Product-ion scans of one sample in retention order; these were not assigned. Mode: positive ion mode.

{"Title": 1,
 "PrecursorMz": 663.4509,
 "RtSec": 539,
 "mzs": [125.0229, 148.0084, 149.0563, 163.1444, 250.1491, 251.1638, 267.2804, 303.3074, 311.1532, 311.1777, 387.2284, 403.3315, 449.3582, 463.2329, 495.2631, 551.3246, 552.3253, 605.3552, 607.3917, 661.4821, 663.4441, 663.4525],
 "intensities": [30, 31, 36, 30, 32, 34, 35, 36, 32, 34, 30, 32, 30, 38, 86, 100, 58, 44, 55, 42, 34, 54]}

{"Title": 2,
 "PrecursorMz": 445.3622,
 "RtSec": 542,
 "mzs": [97.0984, 105.0710, 123.0438, 125.0032, 134.0350, 136.0472, 166.0586, 175.1409, 192.0730, 205.8497, 239.9927, 271.1456, 276.1619, 305.1827, 317.1635, 371.2111, 385.2950, 387.1822, 424.9776, 427.2907, 443.3532, 443.3987],
 "intensities": [58, 51, 59, 53, 51, 51, 53, 52, 54, 59, 55, 57, 58, 55, 49, 49, 56, 52, 56, 62, 100, 54]}

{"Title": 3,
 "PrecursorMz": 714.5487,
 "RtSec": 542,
 "mzs": [119.0824, 154.1142, 181.0854, 185.0819, 200.0909, 214.1181, 226.9534, 243.2106, 260.2355, 299.1042, 303.1590, 319.0287, 332.2633, 333.2109, 408.2773, 447.2853, 532.4637, 539.0212, 607.6548, 712.5071, 712.6217, 714.5535],
 "intensities": [16, 14, 15, 14, 17, 14, 31, 14, 24, 14, 16, 16, 15, 16, 15, 16, 20, 16, 15, 16, 26, 100]}

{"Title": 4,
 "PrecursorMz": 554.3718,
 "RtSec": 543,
 "mzs": [144.0754, 166.0975, 178.1206, 181.1876, 188.1034, 191.1780, 226.9498, 232.1245, 233.1241, 311.1018, 342.2238, 349.2330, 356.0878, 387.1948, 459.4217, 492.5445, 524.3323, 551.3615, 552.3435, 552.3523, 552.7964, 554.3734],
 "intensities": [14, 15, 17, 14, 27, 14, 19, 28, 14, 14, 14, 15, 15, 14, 14, 15, 14, 22, 30, 19, 17, 100]}

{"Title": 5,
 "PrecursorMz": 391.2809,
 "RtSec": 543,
 "mzs": [93.0679, 123.0838, 133.0670, 137.0965, 149.0220, 155.0078, 158.9678, 167.0325, 169.0889, 184.0710, 221.1255, 263.1574, 276.1559, 281.1548, 305.1277, 309.1390, 312.2332, 325.1122, 331.1820, 349.2054, 389.2462, 391.2775],
 "intensities": [17, 19, 23, 19, 33, 19, 23, 16, 16, 27, 17, 17, 19, 21, 18, 18, 21, 17, 18, 17, 100, 43]}

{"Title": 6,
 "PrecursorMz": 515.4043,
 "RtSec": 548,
 "mzs": [123.0354, 125.1282, 133.0901, 137.1339, 159.1110, 177.0045, 226.9602, 237.1069, 247.0907, 249.1190, 249.1787, 256.2624, 283.2621, 323.1919, 351.1888, 361.2705, 499.3690, 512.4979, 513.3872, 513.4544, 513.5070, 515.4063],
 "intensities": [19, 23, 19, 20, 18, 44, 20, 21, 21, 21, 26, 64, 26, 22, 19, 21, 19, 47, 44, 29, 28, 100]}

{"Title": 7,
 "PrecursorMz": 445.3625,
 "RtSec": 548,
 "mzs": [107.0802, 108.0794, 112.0254, 122.0681, 123.0350, 125.1371, 143.0084, 149.0157, 153.1279, 158.9729, 179.1387, 185.8984, 209.1100, 247.1282, 251.1210, 359.1859, 361.3052, 375.3230, 428.3377, 443.3381, 443.3554, 445.3596],
 "intensities": [20, 25, 19, 20, 20, 18, 18, 19, 20, 25, 26, 21, 19, 22, 17, 19, 20, 20, 19, 44, 25, 100]}

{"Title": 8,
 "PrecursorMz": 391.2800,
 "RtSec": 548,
 "mzs": [105.0693, 137.1013, 149.1348, 163.0668, 177.0828, 189.0842, 190.1586, 191.0984, 219.0573, 233.1973, 237.1161, 247.1751, 251.1178, 291.1522, 303.1536, 329.2058, 333.2119, 335.1877, 371.7532, 374.9452, 388.2376, 389.2519],
 "intensities": [33, 18, 18, 20, 20, 21, 20, 22, 21, 18, 18, 21, 18, 18, 18, 23, 28, 20, 21, 21, 18, 100]}

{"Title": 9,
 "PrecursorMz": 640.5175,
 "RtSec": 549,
 "mzs": [205.1193, 226.9414, 235.1274, 260.2409, 291.1173, 301.1430, 303.1484, 305.1345, 305.1781, 322.3076, 338.3413, 339.3379, 411.3314, 477.3128, 482.3221, 499.4800, 516.4761, 517.4656, 637.3463, 638.3437, 638.4951, 640.5190],
 "intensities": [18, 20, 18, 27, 19, 24, 21, 37, 27, 31, 44, 37, 17, 21, 18, 22, 26, 24, 24, 20, 19, 100]}

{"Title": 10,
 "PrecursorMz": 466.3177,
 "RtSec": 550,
 "mzs": [109.1028, 123.1199, 151.0702, 155.1459, 166.0865, 208.0712, 209.0802, 233.1900, 237.1701, 277.2208, 290.2006, 335.1859, 387.3185, 429.2274, 429.4031, 434.2587, 461.2261, 463.2956, 463.3446, 464.2940, 464.5163, 466.3182],
 "intensities": [16, 17, 12, 12, 13, 12, 13, 13, 14, 15, 12, 12, 13, 14, 12, 18, 14, 42, 16, 27, 20, 100]}

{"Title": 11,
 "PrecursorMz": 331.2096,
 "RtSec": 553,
 "mzs": [109.0996, 121.0935, 123.1124, 135.1273, 136.0056, 154.1243, 161.0573, 168.1222, 200.0489, 200.8661, 201.0805, 223.9295, 261.1282, 274.1483, 291.1211, 327.7911, 329.0860, 331.2073],
 "intensities": [13, 17, 17, 21, 12, 20, 15, 8, 19, 23, 12, 22, 26, 23, 18, 12, 6, 100]}

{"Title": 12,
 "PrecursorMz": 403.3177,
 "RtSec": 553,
 "mzs": [98.9845, 107.9757, 115.0856, 121.0957, 139.0656, 153.0931, 181.0856, 183.0623, 190.0786, 191.1083, 198.1532, 234.0791, 243.1266, 291.1686, 329.1438, 333.1952, 358.3558, 387.1827, 401.2317, 401.2771, 401.2993, 403.3146],
 "intensities": [38, 38, 38, 38, 41, 39, 41, 39, 34, 44, 44, 38, 43, 42, 38, 37, 41, 41, 65, 37, 40, 100]}

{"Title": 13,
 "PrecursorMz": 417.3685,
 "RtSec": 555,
 "mzs": [139.0820, 165.0891, 171.0674, 175.1174, 192.9790, 223.0955, 231.0921, 249.0681, 249.1812, 289.1512, 290.9274, 303.1592, 303.2216, 312.3278, 315.1705, 349.1948, 362.2431, 373.2504, 373.3043, 415.2772, 415.3516, 417.3672],
 "intensities": [23, 21, 22, 23, 21, 21, 20, 23, 19, 23, 23, 20, 21, 20, 19, 23, 22, 19, 20, 29, 38, 100]}

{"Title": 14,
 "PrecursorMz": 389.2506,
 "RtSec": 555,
 "mzs": [123.1145, 125.0923, 133.1012, 149.0216, 150.0267, 153.0487, 160.1215, 186.0146, 235.1307, 245.1915, 246.1742, 253.8813, 277.1685, 301.1802, 303.1662, 328.9125, 331.2126, 331.2557, 359.8492, 380.2001, 387.2343, 389.2485],
 "intensities": [9, 9, 10, 73, 17, 9, 10, 9, 9, 10, 11, 9, 10, 9, 9, 11, 9, 12, 12, 9, 15, 100]}

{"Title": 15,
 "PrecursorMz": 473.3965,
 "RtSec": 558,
 "mzs": [109.0997, 123.0760, 126.9963, 133.9801, 134.9977, 136.0696, 172.1123, 205.0714, 263.0909, 291.1526, 305.1143, 325.2811, 360.3189, 374.1553, 387.2247, 411.2275, 416.2151, 417.2265, 417.3763, 471.3154, 471.3949, 473.3968],
 "intensities": [25, 21, 21, 21, 34, 33, 33, 21, 21, 20, 25, 21, 36, 21, 21, 21, 24, 34, 22, 38, 38, 100]}

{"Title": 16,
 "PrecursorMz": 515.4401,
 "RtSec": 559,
 "mzs": [98.9763, 175.9504, 193.0782, 206.1152, 210.2447, 228.2285, 249.0804, 249.2092, 251.2430, 266.1886, 283.2570, 331.2553, 391.3601, 406.3450, 429.3614, 445.3662, 457.4043, 513.3411, 513.4197, 513.4805, 513.5237, 515.4387],
 "intensities": [10, 10, 10, 10, 11, 19, 12, 12, 10, 11, 15, 11, 11, 10, 14, 16, 16, 15, 38, 10, 10, 100]}

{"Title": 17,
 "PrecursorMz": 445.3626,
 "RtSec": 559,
 "mzs": [122.0325, 125.0543, 175.0302, 179.1088, 193.0829, 215.1210, 221.1559, 235.1303, 270.1945, 289.1443, 292.2048, 335.1536, 373.1730, 385.2614, 389.2161, 389.2879, 401.2696, 417.2457, 428.1919, 443.3163, 443.3482, 445.3613],
 "intensities": [17, 18, 18, 17, 18, 26, 17, 16, 16, 15, 18, 17, 15, 18, 27, 16, 15, 16, 17, 47, 59, 100]}

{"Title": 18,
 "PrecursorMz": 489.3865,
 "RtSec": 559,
 "mzs": [115.0726, 123.0450, 123.1166, 147.0416, 179.1064, 203.1145, 207.0994, 207.1338, 209.1121, 249.1180, 253.0972, 263.0836, 275.1551, 304.9218, 347.2968, 374.2296, 387.2001, 389.3389, 467.7941, 481.5135, 487.3775, 487.4104],
 "intensities": [23, 31, 20, 20, 20, 20, 19, 21, 20, 21, 23, 19, 20, 19, 21, 26, 20, 20, 25, 20, 100, 54]}

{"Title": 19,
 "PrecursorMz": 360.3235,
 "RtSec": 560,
 "mzs": [97.0689, 98.8596, 106.0833, 115.0491, 119.0845, 133.0988, 139.0325, 153.0513, 161.0545, 163.0688, 193.0846, 219.0964, 235.1273, 245.0759, 256.2556, 257.1389, 273.1404, 275.1902, 303.1104, 303.8385, 345.1933, 360.3209],
 "intensities": [83, 94, 70, 79, 87, 74, 100, 81, 87, 70, 79, 68, 68, 64, 62, 74, 60, 81, 70, 60, 64, 66]}

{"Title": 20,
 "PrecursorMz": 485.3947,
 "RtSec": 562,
 "mzs": [117.0906, 120.0030, 123.0748, 135.0741, 212.2324, 213.0131, 231.1285, 233.1907, 239.1797, 254.2812, 262.1022, 310.3226, 322.1937, 334.7280, 359.0946, 374.2271, 382.3688, 427.3652, 482.5229, 483.3017, 483.5322, 485.3949],
 "intensities": [15, 18, 16, 15, 15, 16, 15, 17, 15, 15, 15, 16, 15, 16, 15, 43, 15, 16, 29, 16, 29, 100]}

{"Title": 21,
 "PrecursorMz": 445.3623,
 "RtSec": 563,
 "mzs": [90.9807, 123.0391, 155.0641, 158.9599, 218.1204, 223.1015, 235.0842, 252.1457, 266.1265, 268.1075, 273.1038, 313.1681, 317.2104, 319.1976, 359.4141, 380.2261, 385.2033, 387.2519, 389.2206, 389.2991, 443.3166, 445.3603],
 "intensities": [32, 43, 35, 35, 33, 43, 35, 45, 36, 36, 34, 42, 38, 35, 33, 35, 35, 33, 35, 35, 64, 100]}

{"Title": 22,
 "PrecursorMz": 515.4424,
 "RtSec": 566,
 "mzs": [117.0538, 123.0393, 149.1416, 206.1296, 234.1608, 263.1361, 265.1375, 271.1408, 277.1774, 277.2653, 293.1310, 323.0797, 431.2782, 455.3717, 459.3028, 476.2609, 499.3686, 512.3226, 512.5460, 513.4120, 513.7612, 515.4396],
 "intensities": [14, 16, 11, 11, 12, 11, 11, 12, 12, 11, 11, 11, 14, 11, 11, 12, 15, 13, 15, 87, 12, 100]}

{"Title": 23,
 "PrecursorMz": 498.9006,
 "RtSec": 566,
 "mzs": [137.1287, 158.9624, 191.1940, 193.0838, 210.0947, 224.8802, 226.9487, 227.9564, 239.1977, 252.8577, 255.1416, 271.1310, 360.3219, 369.2157, 393.3314, 441.2762, 483.2053, 496.2735, 496.3312, 496.5450, 496.8337, 497.3674],
 "intensities": [13, 40, 11, 11, 11, 11, 68, 11, 12, 11, 12, 11, 12, 11, 12, 11, 12, 25, 24, 100, 12, 12]}

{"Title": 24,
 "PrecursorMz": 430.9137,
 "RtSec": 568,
 "mzs": [105.0709, 137.0540, 137.0960, 141.0957, 158.9636, 159.9630, 161.1402, 204.1709, 226.9495, 249.1838, 261.0985, 283.1744, 315.1933, 338.3381, 359.2295, 389.1933, 411.3510, 428.3506, 429.2637, 429.2760, 429.2898, 429.3450],
 "intensities": [21, 19, 19, 19, 52, 20, 22, 19, 100, 21, 20, 20, 20, 19, 19, 20, 29, 20, 34, 30, 24, 34]}

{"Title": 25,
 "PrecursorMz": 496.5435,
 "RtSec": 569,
 "mzs": [123.0394, 123.1166, 158.9628, 179.0982, 182.1878, 191.0657, 193.0700, 223.0989, 226.9450, 268.2955, 282.1375, 282.3093, 362.9932, 383.2484, 477.4788, 478.4723, 478.5267, 478.7792, 479.5428, 493.2829, 494.5270, 496.5420],
 "intensities": [23, 15, 33, 14, 14, 15, 14, 16, 24, 39, 16, 15, 15, 15, 43, 73, 17, 15, 15, 16, 100, 89]}

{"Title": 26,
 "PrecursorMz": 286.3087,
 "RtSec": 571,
 "mzs": [95.0831, 124.9966, 135.0670, 149.0154, 168.0808, 184.1112, 193.1227, 206.9707, 209.1008, 212.8794, 213.0478, 215.0950, 224.1378, 253.1429, 254.1478, 284.2444, 284.3350],
 "intensities": [51, 33, 69, 76, 69, 100, 100, 56, 85, 64, 62, 62, 73, 27, 71, 38, 73]}

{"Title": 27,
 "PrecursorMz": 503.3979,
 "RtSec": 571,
 "mzs": [123.0381, 134.0835, 137.0963, 157.1259, 215.0191, 256.0424, 277.1746, 291.1548, 300.8970, 310.2523, 331.2303, 333.1998, 349.2287, 371.1998, 401.3258, 404.3379, 417.2950, 443.2690, 458.4019, 501.3211, 501.3994, 501.8719],
 "intensities": [25, 26, 25, 30, 23, 25, 25, 25, 25, 26, 25, 24, 24, 34, 24, 24, 40, 27, 35, 50, 100, 25]}

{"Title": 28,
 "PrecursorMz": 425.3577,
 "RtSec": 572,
 "mzs": [147.0804, 151.1513, 163.1528, 165.0907, 177.0982, 181.0855, 187.1374, 217.1461, 234.2311, 239.1118, 265.2188, 280.2153, 281.2024, 282.3116, 296.3320, 314.1877, 335.1795, 365.1924, 367.1805, 399.2074, 411.4002, 425.3560],
 "intensities": [33, 32, 31, 32, 35, 31, 32, 31, 32, 38, 43, 38, 40, 35, 43, 31, 31, 44, 41, 35, 32, 100]}

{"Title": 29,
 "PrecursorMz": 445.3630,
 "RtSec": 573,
 "mzs": [107.9653, 123.0382, 125.0945, 147.1118, 152.0825, 153.0955, 163.1045, 167.0373, 208.1406, 213.0536, 235.1336, 263.1274, 273.1636, 323.1444, 363.2779, 367.2148, 379.1993, 400.2300, 443.2465, 443.3069, 443.3533, 445.3659],
 "intensities": [27, 26, 29, 26, 36, 29, 27, 30, 28, 30, 30, 27, 44, 29, 29, 26, 30, 36, 29, 37, 43, 100]}

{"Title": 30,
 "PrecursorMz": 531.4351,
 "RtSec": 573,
 "mzs": [123.0394, 170.1306, 173.0506, 189.0837, 195.0581, 197.1206, 209.1325, 250.1466, 251.1644, 312.2995, 379.8003, 402.3073, 416.3563, 420.3131, 431.2827, 463.2384, 466.2848, 498.8133, 529.3505, 529.4175, 529.8284, 531.4363],
 "intensities": [21, 27, 23, 20, 22, 22, 22, 21, 21, 21, 22, 23, 21, 25, 26, 25, 21, 21, 44, 91, 29, 100]}

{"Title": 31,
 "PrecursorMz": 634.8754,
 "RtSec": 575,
 "mzs": [186.1179, 195.1001, 195.2141, 205.1909, 214.1359, 221.1120, 226.9492, 253.1653, 254.1480, 303.2080, 362.9241, 363.9294, 446.8090, 449.3869, 450.3965, 461.3602, 506.5140, 631.4404, 631.4918, 632.2745, 632.4734, 633.3293],
 "intensities": [15, 15, 15, 16, 18, 15, 62, 15, 18, 14, 100, 15, 16, 15, 18, 14, 14, 14, 30, 14, 21, 16]}

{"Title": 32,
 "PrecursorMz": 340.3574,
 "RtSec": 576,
 "mzs": [114.0859, 119.0823, 121.8412, 122.0742, 137.0960, 163.1449, 175.1460, 183.0591, 186.1853, 193.0699, 220.9102, 234.0846, 243.0236, 256.2617, 259.2014, 275.1306, 283.1611, 287.2147, 296.3154, 301.0070, 338.3377, 340.3546],
 "intensities": [11, 15, 19, 15, 11, 17, 10, 15, 10, 14, 11, 11, 16, 13, 15, 11, 14, 17, 11, 12, 16, 100]}

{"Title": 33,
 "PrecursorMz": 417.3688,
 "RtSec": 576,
 "mzs": [117.8842, 126.0869, 144.0378, 147.1091, 149.0237, 183.0995, 211.1286, 231.0675, 233.1628, 247.1709, 251.1514, 305.1719, 305.2102, 357.3045, 358.2457, 359.1693, 363.1711, 371.2367, 373.1805, 415.1341, 415.3567, 417.3740],
 "intensities": [56, 54, 43, 52, 100, 47, 54, 63, 49, 44, 44, 44, 45, 43, 46, 51, 51, 46, 51, 51, 47, 94]}

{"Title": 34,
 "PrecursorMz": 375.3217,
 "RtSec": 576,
 "mzs": [45.9494, 72.8919, 139.0723, 165.1083, 208.1633, 214.0072, 233.1051, 236.1348, 241.0914, 259.1212, 264.1660, 277.1316, 277.1680, 285.1440, 307.1082, 315.1858, 317.2143, 317.2462, 331.2521, 359.2467, 360.2639, 373.2137],
 "intensities": [34, 34, 30, 37, 34, 33, 41, 36, 35, 30, 37, 39, 46, 32, 34, 30, 30, 34, 30, 37, 35, 100]}

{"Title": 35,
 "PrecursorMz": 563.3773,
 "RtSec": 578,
 "mzs": [103.0385, 111.1186, 158.9610, 172.1166, 181.0313, 226.9469, 233.1533, 268.1823, 268.2572, 275.1631, 389.2658, 403.3206, 429.8193, 445.2307, 507.5787, 526.8713, 560.4614, 561.3237, 561.3651, 561.4308, 561.4728, 563.3710],
 "intensities": [12, 12, 17, 12, 12, 46, 13, 13, 12, 24, 15, 13, 13, 13, 19, 14, 20, 13, 22, 26, 30, 100]}

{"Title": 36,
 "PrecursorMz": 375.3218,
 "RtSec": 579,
 "mzs": [116.0397, 123.0747, 138.1328, 179.1888, 191.0620, 193.0800, 207.0279, 219.1322, 219.1656, 223.1376, 238.8686, 248.1077, 259.1250, 264.1760, 315.1545, 315.1830, 317.2040, 317.2365, 345.1823, 360.1964, 373.1960, 373.2102],
 "intensities": [78, 63, 81, 66, 63, 70, 56, 64, 59, 73, 80, 59, 94, 58, 66, 70, 66, 61, 59, 58, 75, 100]}

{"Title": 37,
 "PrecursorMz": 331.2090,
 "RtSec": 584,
 "mzs": [111.0791, 123.0791, 125.0989, 135.0115, 135.1156, 205.1079, 217.2252, 229.1927, 240.2549, 268.2661, 269.1324, 275.1561, 302.1514, 322.9869, 329.1673, 329.1995, 331.2062],
 "intensities": [21, 15, 17, 15, 10, 6, 6, 16, 15, 18, 16, 18, 13, 6, 11, 17, 100]}

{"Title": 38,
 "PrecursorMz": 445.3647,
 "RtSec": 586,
 "mzs": [110.0996, 128.9526, 173.0898, 191.0592, 215.0861, 270.8460, 277.1385, 309.1698, 319.1851, 319.2227, 373.2001, 378.2618, 381.0657, 387.3388, 389.1978, 389.3047, 401.2571, 403.2458, 443.2487, 443.2982, 443.3550, 445.3617],
 "intensities": [23, 22, 22, 20, 20, 22, 21, 23, 21, 20, 21, 20, 20, 25, 22, 31, 23, 24, 23, 39, 52, 100]}

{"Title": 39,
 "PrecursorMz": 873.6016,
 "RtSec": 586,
 "mzs": [137.1405, 157.1084, 159.1381, 197.1149, 294.1953, 309.2188, 362.9202, 363.2208, 380.9569, 447.2796, 447.3648, 466.5368, 603.1397, 677.4286, 701.5623, 739.2150, 808.9196, 823.7330, 869.6917, 870.7173, 871.6301, 871.7602],
 "intensities": [26, 25, 28, 26, 29, 30, 43, 32, 25, 32, 31, 100, 25, 26, 25, 28, 34, 29, 38, 39, 44, 29]}

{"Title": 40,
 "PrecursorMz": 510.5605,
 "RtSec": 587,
 "mzs": [107.0841, 151.0706, 153.0882, 158.0730, 158.9592, 240.2675, 251.1180, 254.2815, 263.2003, 277.1819, 282.3092, 282.3293, 349.2028, 409.2314, 458.7815, 466.5215, 477.7657, 507.3296, 507.4321, 508.3423, 508.5438, 510.5614],
 "intensities": [22, 17, 19, 21, 21, 20, 27, 32, 19, 31, 56, 19, 18, 20, 20, 20, 19, 39, 22, 52, 52, 100]}

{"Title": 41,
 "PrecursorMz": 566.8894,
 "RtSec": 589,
 "mzs": [109.0973, 137.0565, 149.0929, 156.1368, 158.9604, 180.1063, 192.1804, 226.9492, 237.0661, 261.2434, 324.9390, 380.3236, 396.4231, 439.2297, 448.2395, 507.5670, 563.3525, 563.3867, 564.3777, 564.6378, 565.3406, 565.3856],
 "intensities": [25, 14, 15, 15, 65, 15, 15, 100, 14, 15, 18, 15, 16, 15, 14, 21, 16, 22, 26, 14, 19, 27]}

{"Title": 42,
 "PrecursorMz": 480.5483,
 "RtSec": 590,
 "mzs": [123.0418, 125.1369, 163.1402, 195.0667, 195.0889, 210.0865, 242.2813, 264.2928, 279.1504, 305.1727, 316.1030, 331.2587, 332.2166, 351.1732, 419.2299, 433.1576, 459.3104, 477.2613, 477.2896, 478.2694, 478.5321, 480.5490],
 "intensities": [4, 5, 4, 4, 4, 4, 7, 5, 4, 4, 4, 5, 4, 6, 7, 5, 5, 7, 7, 4, 9, 100]}

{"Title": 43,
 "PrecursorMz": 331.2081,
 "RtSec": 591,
 "mzs": [97.0615, 119.0872, 133.0672, 134.9912, 153.0911, 161.1284, 193.0763, 215.1161, 227.1402, 234.1162, 237.1028, 240.2656, 259.1738, 264.1317, 267.7182, 271.8339, 272.2476, 273.1448, 275.1527, 329.1880, 329.2132, 331.2088],
 "intensities": [11, 10, 8, 9, 11, 9, 9, 10, 10, 8, 11, 10, 12, 10, 8, 10, 10, 9, 8, 13, 7, 100]}

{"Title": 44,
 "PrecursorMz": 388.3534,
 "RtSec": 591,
 "mzs": [107.0576, 107.0823, 117.1577, 137.0524, 173.0931, 184.8892, 186.8876, 233.1154, 245.1517, 245.1860, 249.1071, 273.1744, 318.2163, 319.1391, 321.1807, 329.1663, 330.1347, 331.1952, 344.2118, 348.1817, 372.2141, 373.2208],
 "intensities": [38, 36, 32, 35, 33, 61, 34, 39, 32, 40, 40, 38, 100, 33, 36, 34, 35, 34, 37, 35, 43, 37]}

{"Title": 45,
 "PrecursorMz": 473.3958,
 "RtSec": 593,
 "mzs": [116.0525, 122.0610, 132.9885, 135.0021, 139.1052, 153.0931, 164.9242, 166.0867, 204.0942, 257.1164, 261.1405, 319.2417, 361.2053, 373.1946, 386.3011, 402.3147, 403.3259, 406.1884, 470.5417, 471.2824, 471.3785, 473.3927],
 "intensities": [39, 20, 24, 25, 21, 19, 19, 24, 20, 20, 20, 20, 20, 24, 19, 20, 21, 20, 29, 35, 39, 100]}

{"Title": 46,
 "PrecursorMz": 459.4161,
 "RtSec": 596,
 "mzs": [139.1147, 141.9508, 175.0386, 194.0781, 197.0730, 209.1583, 257.0912, 289.1342, 293.1142, 303.2284, 314.3746, 349.1591, 351.7101, 371.2419, 373.3286, 389.2194, 402.2194, 457.1947, 457.3174, 457.3474, 457.4011, 459.4150],
 "intensities": [4, 5, 5, 5, 5, 5, 5, 6, 6, 5, 5, 5, 5, 5, 5, 5, 5, 5, 8, 11, 13, 100]}

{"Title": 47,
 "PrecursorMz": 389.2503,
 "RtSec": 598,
 "mzs": [122.1049, 123.1121, 184.8848, 194.1166, 227.1330, 246.0956, 247.1051, 251.0945, 255.1286, 271.1405, 273.1598, 278.1828, 281.0750, 300.1580, 319.1633, 319.2380, 331.1823, 331.2586, 332.1852, 373.1919, 387.2387, 389.2498],
 "intensities": [10, 10, 17, 11, 11, 11, 10, 10, 13, 10, 10, 11, 12, 14, 10, 12, 10, 11, 10, 10, 29, 100]}

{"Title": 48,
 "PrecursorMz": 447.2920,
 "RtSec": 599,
 "mzs": [136.0961, 138.0582, 149.0173, 163.1047, 165.0473, 193.0820, 205.0854, 259.0354, 289.1446, 293.1009, 319.2247, 371.2270, 377.2604, 387.3221, 409.3000, 437.1017, 445.2289, 445.2808, 445.3369, 445.3448, 445.3991, 447.2894],
 "intensities": [9, 9, 10, 9, 9, 9, 9, 10, 10, 11, 10, 9, 11, 9, 9, 9, 9, 18, 16, 17, 10, 100]}

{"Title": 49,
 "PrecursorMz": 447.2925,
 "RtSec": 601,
 "mzs": [137.0149, 149.0204, 150.0231, 165.0474, 175.0359, 177.0826, 178.0905, 203.1037, 208.1323, 219.1483, 251.1206, 263.1682, 305.2041, 343.0563, 343.1853, 389.1922, 389.2262, 431.2048, 445.2808, 445.3326, 445.3644, 447.2914],
 "intensities": [13, 16, 10, 11, 12, 10, 10, 11, 10, 10, 11, 10, 18, 10, 11, 10, 19, 12, 37, 42, 18, 100]}

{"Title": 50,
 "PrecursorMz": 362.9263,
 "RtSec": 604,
 "mzs": [109.1014, 111.0769, 122.0302, 158.9603, 191.0590, 193.0796, 200.0793, 213.7598, 226.9472, 226.9741, 249.1065, 250.1336, 251.1261, 252.1238, 263.2061, 305.1548, 306.1776, 340.0317, 360.2903, 361.1855, 361.2366, 361.2701],
 "intensities": [17, 14, 14, 49, 16, 15, 15, 18, 48, 14, 17, 14, 15, 15, 17, 15, 14, 20, 15, 35, 72, 100]}

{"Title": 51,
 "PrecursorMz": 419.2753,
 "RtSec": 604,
 "mzs": [165.0290, 181.0798, 221.1528, 265.1321, 273.1533, 277.1481, 289.2082, 293.1336, 294.1335, 307.1500, 329.1882, 334.1921, 357.3120, 365.1955, 373.2997, 387.2169, 401.3035, 402.2347, 417.2727, 417.2895, 417.3576, 419.2700],
 "intensities": [15, 15, 16, 13, 15, 14, 28, 22, 14, 13, 14, 17, 14, 13, 15, 18, 14, 14, 26, 17, 15, 100]}

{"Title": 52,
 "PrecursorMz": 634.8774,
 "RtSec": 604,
 "mzs": [108.0809, 137.0529, 158.9645, 167.1065, 214.0218, 220.2096, 226.9465, 226.9831, 227.9464, 229.0960, 319.3021, 362.9203, 394.2316, 405.2301, 509.9154, 532.4788, 533.4300, 631.4329, 631.4879, 632.4927, 632.5439, 633.3752],
 "intensities": [12, 16, 21, 12, 11, 11, 100, 13, 13, 11, 11, 17, 11, 11, 13, 21, 11, 11, 14, 18, 13, 19]}

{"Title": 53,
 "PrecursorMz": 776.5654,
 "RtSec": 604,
 "mzs": [141.0887, 184.0718, 226.9470, 266.1722, 362.9237, 391.1681, 398.2092, 480.5500, 492.5360, 497.5464, 505.3504, 555.3619, 608.9058, 653.1211, 654.5308, 773.5145, 773.5288, 773.6544, 773.7157, 774.5157, 774.6475, 776.5607],
 "intensities": [10, 34, 27, 10, 17, 13, 12, 31, 10, 10, 11, 13, 12, 11, 10, 23, 12, 12, 10, 28, 14, 100]}

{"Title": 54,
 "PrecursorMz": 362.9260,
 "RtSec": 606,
 "mzs": [117.9707, 134.0372, 155.0643, 158.9607, 179.1407, 184.8895, 209.0782, 215.1034, 219.0947, 221.1528, 225.1458, 226.9457, 245.0820, 265.0985, 275.1679, 277.1455, 303.1478, 319.1884, 343.1401, 360.2980, 361.2220, 361.2669],
 "intensities": [11, 14, 12, 56, 12, 11, 13, 11, 13, 11, 11, 16, 12, 12, 12, 12, 11, 12, 14, 11, 49, 100]}

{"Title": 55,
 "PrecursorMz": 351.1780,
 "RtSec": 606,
 "mzs": [133.0964, 138.0976, 144.1382, 145.1028, 150.1007, 158.9648, 161.0493, 180.0983, 193.0837, 213.0039, 235.1241, 236.1354, 239.0779, 256.9760, 281.2119, 291.1510, 294.1336, 305.2021, 335.2263, 349.1847, 349.2430, 351.1776],
 "intensities": [34, 29, 47, 53, 56, 34, 30, 34, 35, 32, 39, 32, 41, 29, 38, 40, 40, 40, 39, 100, 47, 50]}

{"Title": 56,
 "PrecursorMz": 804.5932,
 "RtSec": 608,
 "mzs": [119.0850, 121.0983, 123.1185, 184.0684, 272.0932, 273.1685, 275.1194, 277.1463, 277.1753, 291.1876, 295.2009, 299.9527, 313.1794, 465.2275, 466.5203, 480.5453, 553.3899, 554.3865, 605.3989, 606.4042, 802.6738, 804.5981],
 "intensities": [13, 15, 14, 25, 14, 47, 22, 25, 36, 14, 16, 15, 29, 14, 13, 24, 100, 16, 37, 24, 13, 58]}

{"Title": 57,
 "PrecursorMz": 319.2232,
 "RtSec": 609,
 "mzs": [96.9889, 123.0840, 137.0547, 181.1182, 194.0954, 207.1375, 217.0441, 230.0441, 249.1380, 256.2566, 256.2789, 261.1481, 262.1429, 273.1283, 275.1583, 311.6642, 317.1847, 317.2123, 319.2218],
 "intensities": [100, 96, 78, 51, 64, 98, 60, 35, 33, 60, 60, 64, 82, 65, 51, 29, 91, 71, 18]}

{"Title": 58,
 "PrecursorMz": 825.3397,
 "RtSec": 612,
 "mzs": [149.0515, 226.9522, 257.0429, 263.1157, 293.1347, 293.1722, 295.1460, 313.1843, 377.1782, 391.2181, 430.9142, 480.5533, 481.5597, 527.5165, 529.4358, 553.3873, 554.3858, 555.3854, 571.3523, 755.5865, 823.5389, 823.6694],
 "intensities": [10, 51, 10, 10, 14, 20, 19, 11, 10, 14, 10, 13, 9, 9, 9, 100, 39, 15, 9, 10, 10, 13]}

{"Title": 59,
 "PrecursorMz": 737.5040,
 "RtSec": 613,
 "mzs": [119.0628, 227.1993, 267.1215, 268.3004, 399.0998, 461.3509, 466.5339, 480.5475, 481.5356, 481.5486, 481.5582, 494.5639, 495.5776, 561.3755, 566.8768, 667.4932, 668.3934, 733.5232, 734.4701, 734.5793, 735.4880, 737.4974],
 "intensities": [23, 24, 23, 22, 25, 21, 32, 50, 27, 33, 27, 73, 55, 23, 26, 27, 21, 26, 26, 22, 36, 100]}

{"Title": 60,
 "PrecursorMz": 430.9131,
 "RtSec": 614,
 "mzs": [96.9985, 132.0791, 132.9888, 139.0304, 145.9891, 158.9608, 161.1255, 163.0767, 183.0622, 226.9725, 255.1579, 259.1283, 297.3310, 307.1961, 319.1997, 348.7307, 365.3219, 373.2275, 375.2104, 387.1826, 428.3297, 429.3111],
 "intensities": [60, 61, 60, 56, 52, 100, 56, 52, 63, 55, 55, 98, 54, 67, 54, 68, 55, 57, 62, 57, 54, 65]}

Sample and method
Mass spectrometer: maXis
Sample: setting: coral reef ARMS plate; material: scrape of organisms from ARMS plate
Title: Indonesian Coral Reef ARMS
